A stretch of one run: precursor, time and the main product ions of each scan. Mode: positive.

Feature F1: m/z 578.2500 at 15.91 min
tall, over 40%:
322.0153, 560.2906
medium, 10 to 40%:
488.3709, 518.4312
short, up to 10%:
267.9794, 294.0150, 324.0768, 437.2943, 520.4454, 561.2659

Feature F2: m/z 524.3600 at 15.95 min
tall, over 40%:
184.0411, 505.4396, 506.3996
medium, 10 to 40%:
185.0297, 186.0198
short, up to 10%:
339.3401, 478.3867, 479.3123, 496.4423, 507.0087

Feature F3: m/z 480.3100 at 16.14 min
tall, over 40%:
420.2569, 421.2598
medium, 10 to 40%:
124.9991, 163.0146, 164.0179, 181.0248, 184.0725, 419.2546
short, up to 10%:
165.0192

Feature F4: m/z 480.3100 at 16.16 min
tall, over 40%:
339.3111
medium, 10 to 40%:
420.3123, 462.3515
short, up to 10%:
340.0881, 419.2830, 421.3146, 435.4081

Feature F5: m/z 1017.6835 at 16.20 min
tall, over 40%:
496.4097, 522.3954
medium, 10 to 40%:
478.4729, 504.4481, 625.6309
short, up to 10%:
497.2332, 510.4119, 523.0880, 599.5402, 679.5070

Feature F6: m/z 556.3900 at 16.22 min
tall, over 40%:
415.3297, 493.4055, 498.3688, 539.5192
medium, 10 to 40%:
433.3440, 475.4585, 497.5998, 511.4239, 538.3943
short, up to 10%:
521.4476

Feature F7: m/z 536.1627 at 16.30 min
tall, over 40%:
149.0441, 281.0497, 299.0603, 415.0346
medium, 10 to 40%:
167.0545, 221.0831, 344.9746, 359.0271
short, up to 10%:
223.0620, 341.0161

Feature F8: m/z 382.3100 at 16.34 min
tall, over 40%:
103.0750
medium, 10 to 40%:
382.3052
short, up to 10%:
144.9212, 167.0734, 222.1463, 255.0879, 361.1547

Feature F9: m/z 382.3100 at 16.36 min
tall, over 40%:
103.0979, 175.1799, 364.2769
medium, 10 to 40%:
322.1409, 337.2225, 346.3765, 365.2085
short, up to 10%:
268.2397, 324.1314, 338.1201

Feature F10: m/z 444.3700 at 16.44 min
tall, over 40%:
367.2393, 381.1864, 385.2840, 399.2211
medium, 10 to 40%:
144.9278, 265.2698, 283.1937, 373.2496, 426.4354, 427.4170

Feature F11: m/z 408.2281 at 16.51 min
tall, over 40%:
250.9868, 363.1376
medium, 10 to 40%:
390.1788
short, up to 10%:
99.0577, 278.1881, 345.1084, 349.1869, 361.9107, 364.0645, 391.2835

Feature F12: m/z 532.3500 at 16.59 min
tall, over 40%:
487.3394
medium, 10 to 40%:
391.3456, 431.2556
short, up to 10%:
389.4223, 390.3346, 469.3361, 473.4391, 488.3954, 514.4011, 515.4487

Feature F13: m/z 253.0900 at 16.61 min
tall, over 40%:
210.9665, 235.1555
medium, 10 to 40%:
195.1046, 217.2243
short, up to 10%:
155.0762, 169.0717, 179.1643, 193.1070, 197.1678, 235.9867

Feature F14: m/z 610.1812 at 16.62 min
tall, over 40%:
149.0441, 184.0723, 221.0833, 285.0082, 299.0602, 355.0681
medium, 10 to 40%:
239.0936, 281.0496, 344.9745, 400.9828

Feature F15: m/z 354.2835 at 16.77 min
tall, over 40%:
103.0274, 175.0797, 337.2275
medium, 10 to 40%:
336.2779
short, up to 10%:
119.0753, 291.2324, 294.2444, 309.2938, 313.1928, 335.3387

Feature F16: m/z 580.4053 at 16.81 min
tall, over 40%:
184.0592
medium, 10 to 40%:
433.3312, 439.4102, 522.4717, 535.3737, 562.4555
short, up to 10%:
482.5126, 517.4016, 520.5795, 524.3260

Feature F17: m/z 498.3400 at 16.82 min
tall, over 40%:
104.1066, 184.0723, 185.0760
medium, 10 to 40%:
105.1099, 186.0767, 437.2010, 480.3330, 498.3429
short, up to 10%:
167.9789, 315.2792

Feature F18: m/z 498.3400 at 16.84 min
tall, over 40%:
480.3788
medium, 10 to 40%:
184.0006, 437.2110
short, up to 10%:
104.0367, 185.1083, 185.9940, 435.4321, 453.4270, 479.4943, 481.3548

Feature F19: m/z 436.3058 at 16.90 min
tall, over 40%:
100.1116, 148.9895, 167.0000, 229.0013
medium, 10 to 40%:
98.9835, 155.0092, 165.0310, 183.0403, 230.0044, 279.1249

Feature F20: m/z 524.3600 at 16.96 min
tall, over 40%:
505.3947, 506.3537
medium, 10 to 40%:
184.0146
short, up to 10%:
184.9798, 186.0363, 463.2784, 504.3853, 507.0892

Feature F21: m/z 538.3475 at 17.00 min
tall, over 40%:
104.1066, 184.0723
medium, 10 to 40%:
322.9132, 419.8506, 478.8631, 538.3470
short, up to 10%:
299.0606, 301.0573, 304.9029, 360.8371

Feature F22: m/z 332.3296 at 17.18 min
tall, over 40%:
287.1226, 290.2685, 314.2156, 315.1331
medium, 10 to 40%:
119.1369, 169.0542, 253.9207, 255.0137, 269.2156, 296.1446

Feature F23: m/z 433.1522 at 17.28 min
tall, over 40%:
335.1475, 377.1089
medium, 10 to 40%:
271.1773, 279.0585, 320.9786
short, up to 10%:
215.0944, 223.0723, 244.9713, 322.8998, 415.2463

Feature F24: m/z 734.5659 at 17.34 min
tall, over 40%:
183.9897
medium, 10 to 40%:
549.5633, 716.5632
short, up to 10%:
185.0375, 593.4714, 634.5566, 636.5949, 672.3633, 684.6451, 702.5178

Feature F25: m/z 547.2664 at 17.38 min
tall, over 40%:
529.4719
medium, 10 to 40%:
184.0203, 487.3850, 491.1992, 502.2571, 528.3890, 530.4805
short, up to 10%:
459.1278, 486.3758, 489.3939

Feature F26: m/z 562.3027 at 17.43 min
tall, over 40%:
503.2852, 544.4843
medium, 10 to 40%:
364.1642, 390.3519, 433.2294, 499.2479, 502.4134, 504.3818, 506.2541, 517.4911

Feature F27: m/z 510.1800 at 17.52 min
tall, over 40%:
447.1514, 465.1225, 492.3703
medium, 10 to 40%:
184.0006, 299.0236, 373.1144, 464.2424
short, up to 10%:
148.9128, 371.1017, 493.3635

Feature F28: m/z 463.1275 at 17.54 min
tall, over 40%:
445.5173, 446.1451
medium, 10 to 40%:
297.0835, 419.2400, 420.2429, 444.4158
short, up to 10%:
403.3694, 405.3029, 417.2341, 427.4460

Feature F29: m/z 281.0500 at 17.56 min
tall, over 40%:
263.2485
medium, 10 to 40%:
235.1747, 245.1542, 264.1929
short, up to 10%:
123.0522, 165.1971, 207.1070, 221.2506, 225.1211, 239.1880

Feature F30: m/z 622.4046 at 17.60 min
tall, over 40%:
184.0251
medium, 10 to 40%:
496.3977, 604.4429
short, up to 10%:
184.8390, 478.4805, 481.4990, 524.3334, 559.5040, 561.9506, 605.5177

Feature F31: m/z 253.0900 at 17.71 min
tall, over 40%:
211.0010, 235.1881
medium, 10 to 40%:
193.1297, 195.0519, 197.1536, 217.2354
short, up to 10%:
151.1759, 169.1825, 207.2603, 236.0455

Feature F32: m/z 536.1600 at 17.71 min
tall, over 40%:
149.0441, 281.0497, 299.0602, 415.0347
medium, 10 to 40%:
167.0545, 221.0832, 344.9743, 359.0265
short, up to 10%:
341.0160, 476.8681

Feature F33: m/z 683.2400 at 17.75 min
tall, over 40%:
194.9728
medium, 10 to 40%:
498.4805, 585.5776, 619.5837, 620.6219, 627.1440, 665.4897
short, up to 10%:
647.1630, 648.4512, 664.5919

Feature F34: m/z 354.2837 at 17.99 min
tall, over 40%:
103.0226, 175.0470
medium, 10 to 40%:
336.3136, 337.2313
short, up to 10%:
267.0546, 294.1250, 309.1976, 313.1900, 319.3792, 335.3955

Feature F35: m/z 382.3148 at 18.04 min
tall, over 40%:
103.0508, 175.1300, 364.3265
medium, 10 to 40%:
337.2578, 338.2581, 365.3047
short, up to 10%:
319.3840, 321.8712, 322.9850, 324.2327

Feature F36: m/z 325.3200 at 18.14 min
tall, over 40%:
307.2498
medium, 10 to 40%:
265.2849, 289.2679, 308.2516
short, up to 10%:
179.1315, 193.2038, 205.1225, 280.2480, 283.1897, 306.1842

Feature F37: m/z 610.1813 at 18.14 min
tall, over 40%:
355.0681
medium, 10 to 40%:
149.0440, 184.0722, 221.0831, 239.0937, 281.0498, 285.0082, 299.0601, 400.9825
short, up to 10%:
415.0357

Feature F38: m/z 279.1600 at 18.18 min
tall, over 40%:
205.0113
medium, 10 to 40%:
149.0228, 261.2230
short, up to 10%:
167.0995, 169.1102, 181.1832, 205.8965, 223.1720, 237.1686, 243.2493

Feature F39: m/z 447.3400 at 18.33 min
tall, over 40%:
431.1078
medium, 10 to 40%:
140.9953, 289.0827, 307.2496, 429.3103
short, up to 10%:
99.0610, 149.0797, 343.1148, 384.2937, 430.2099

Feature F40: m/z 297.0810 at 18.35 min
tall, over 40%:
279.2392
medium, 10 to 40%:
261.2370, 281.0763
short, up to 10%:
169.2159, 209.1306, 233.1793, 237.1443, 251.2307, 255.2816, 280.2303

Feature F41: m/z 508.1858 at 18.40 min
tall, over 40%:
445.1099, 463.0084
medium, 10 to 40%:
222.9953, 297.1054, 367.3076, 371.0913
short, up to 10%:
148.9534, 167.0223, 421.2610, 490.3720

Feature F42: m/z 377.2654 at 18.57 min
tall, over 40%:
321.0347, 359.3090
medium, 10 to 40%:
195.1589, 289.1617, 315.1778, 332.2339, 341.3930, 360.2670
short, up to 10%:
314.0522, 319.2560

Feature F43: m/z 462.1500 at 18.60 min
tall, over 40%:
176.9912, 418.2386, 419.2496
medium, 10 to 40%:
100.1117, 120.9660, 195.0027
short, up to 10%:
145.9974, 338.2755, 339.2881, 417.2412

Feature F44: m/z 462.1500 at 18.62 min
tall, over 40%:
418.2616, 445.1826
medium, 10 to 40%:
401.3654, 417.3269, 419.2794, 444.5311
short, up to 10%:
377.3320, 381.3118, 399.2989, 443.4245

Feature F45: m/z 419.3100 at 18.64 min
tall, over 40%:
266.2545, 275.1887
medium, 10 to 40%:
127.0574, 293.2507, 359.1838, 401.2733
short, up to 10%:
148.9984, 265.2831, 274.3375, 374.2624

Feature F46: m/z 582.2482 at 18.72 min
tall, over 40%:
377.0896, 433.1518
medium, 10 to 40%:
321.0271
short, up to 10%:
147.0202, 167.9788, 184.0723, 185.0756, 210.8827, 244.9965, 253.9237

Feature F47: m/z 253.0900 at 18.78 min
tall, over 40%:
210.9865, 235.1642
medium, 10 to 40%:
193.0374, 195.0690, 217.2515
short, up to 10%:
122.9832, 141.1192, 197.0218, 225.0800, 236.0636

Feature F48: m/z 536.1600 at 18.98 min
tall, over 40%:
149.0441, 281.0497, 299.0602, 415.0345
medium, 10 to 40%:
173.0797, 184.0723, 344.9744, 359.0266, 417.8549, 476.8682

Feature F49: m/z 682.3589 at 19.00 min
tall, over 40%:
581.2397
medium, 10 to 40%:
525.1771, 637.3018
short, up to 10%:
100.1116, 184.0724, 393.0849, 469.1140, 499.3364, 623.3322

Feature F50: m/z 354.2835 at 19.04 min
tall, over 40%:
103.0424, 175.0203, 337.2198
medium, 10 to 40%:
336.2577
short, up to 10%:
119.0730, 266.9312, 294.2903, 309.1348, 318.1876, 319.2270

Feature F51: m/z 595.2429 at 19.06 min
tall, over 40%:
184.0113, 577.2316
medium, 10 to 40%:
185.0715, 454.4743, 497.5514, 532.4015, 535.1755, 537.4187, 578.2550, 586.3662

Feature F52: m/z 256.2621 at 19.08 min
tall, over 40%:
238.1174, 239.1524
medium, 10 to 40%:
95.0584, 109.0763, 123.0866, 137.1653, 196.1709, 220.2374, 221.2302
short, up to 10%:
210.0974

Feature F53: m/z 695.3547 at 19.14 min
tall, over 40%:
184.0066, 645.5885, 662.4960, 676.5635, 677.5298
medium, 10 to 40%:
510.5535, 597.4915, 635.5547, 663.5355, 678.5024

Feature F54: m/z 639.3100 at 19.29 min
tall, over 40%:
583.2458
medium, 10 to 40%:
184.0722, 526.1810, 527.1830, 582.2426, 639.3075
short, up to 10%:
338.0262, 393.0847, 394.0877, 395.0898

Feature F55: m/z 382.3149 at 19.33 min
tall, over 40%:
103.0719, 175.0794, 364.3338
medium, 10 to 40%:
337.4148, 365.2748
short, up to 10%:
294.2723, 319.3074, 322.3466, 324.9650, 336.7289

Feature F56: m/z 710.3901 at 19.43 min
tall, over 40%:
184.0698, 637.4000, 692.5266
medium, 10 to 40%:
525.4465, 638.3541, 647.4623, 650.5344, 651.4902, 665.6129, 678.4406

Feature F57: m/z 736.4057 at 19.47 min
tall, over 40%:
184.0182, 637.4038
medium, 10 to 40%:
184.9582, 551.5488, 718.6453
short, up to 10%:
595.4331, 673.5259, 695.3414, 704.5522, 717.8673

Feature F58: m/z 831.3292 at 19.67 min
tall, over 40%:
116.9675, 184.0723, 195.0349
medium, 10 to 40%:
525.1602
short, up to 10%:
185.0759, 465.4431, 526.1570, 581.2364, 715.3489, 722.7326

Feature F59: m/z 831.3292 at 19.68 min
tall, over 40%:
194.9556
medium, 10 to 40%:
645.6422, 646.6334, 812.5942, 813.5906
short, up to 10%:
184.0921, 659.4764, 689.5864, 794.8821, 798.5887

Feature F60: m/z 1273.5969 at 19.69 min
tall, over 40%:
637.3937
medium, 10 to 40%:
525.2366, 581.3094
short, up to 10%:
393.0042, 469.1861, 638.5974

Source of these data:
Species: Mus musculus
Instrument: LTQ Orbitrap Velos
This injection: material: lung; time: 1 days; method: lipidomics LC-MS/MS positive mode, LTQ Orbitrap Velos
Dataset: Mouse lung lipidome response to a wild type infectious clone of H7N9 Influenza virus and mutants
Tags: omics, lipidomics, H7N9
Accession: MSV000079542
